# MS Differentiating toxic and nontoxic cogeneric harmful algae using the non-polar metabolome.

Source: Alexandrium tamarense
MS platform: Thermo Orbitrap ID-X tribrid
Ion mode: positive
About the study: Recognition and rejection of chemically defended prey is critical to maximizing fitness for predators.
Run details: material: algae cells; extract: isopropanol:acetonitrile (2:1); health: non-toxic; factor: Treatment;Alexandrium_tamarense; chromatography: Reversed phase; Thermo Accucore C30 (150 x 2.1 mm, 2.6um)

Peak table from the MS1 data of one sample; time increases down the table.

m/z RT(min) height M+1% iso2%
518.478 4.27 6.7e5 28 -
609.449 4.27 6.6e5 40 13
405.213 4.27 6.4e5 31 -
753.468 4.27 5.1e5 59 -
1347.971 4.28 2.5e6 92 44
663.499 4.28 1.8e6 55 15
701.454 4.28 1.0e6 55 13
335.258 4.28 9.6e5 22 -
919.558 4.28 6.0e5 - -
1438.024 4.28 5.0e5 112 56
798.609 4.29 1.2e6 53 -
750.603 4.29 4.5e5 46 24
764.619 4.29 4.4e5 52 -
591.498 4.29 3.8e5 41 -
1271.940 4.29 3.5e5 102 44
843.521 4.29 3.2e5 35 -
632.525 4.30 4.3e5 - -
690.507 4.31 1.2e6 41 13
970.682 4.31 1.1e6 43 14
651.567 4.31 6.3e5 32 -
794.650 4.31 5.7e5 56 11
768.635 4.31 5.3e5 59 -
810.573 4.31 4.9e5 77 -
392.288 4.31 4.2e5 - -
827.599 4.31 3.9e5 48 -
479.392 4.32 4.7e5 23 -
416.373 4.32 6.8e5 30 -
672.523 4.33 2.8e6 41 8
694.505 4.33 4.6e5 - -
716.523 4.34 2.3e6 43 9
668.619 4.35 8.4e5 43 8
1397.986 4.35 3.3e5 84 56
448.451 4.35 3.1e5 36 -
828.635 4.37 2.2e6 56 17
391.284 4.38 2.1e6 - -
478.389 4.38 1.4e6 - -
677.583 4.38 1.2e6 49 -
718.541 4.38 8.0e5 55 -
583.415 4.38 3.3e5 - -
757.552 4.39 2.7e6 59 -
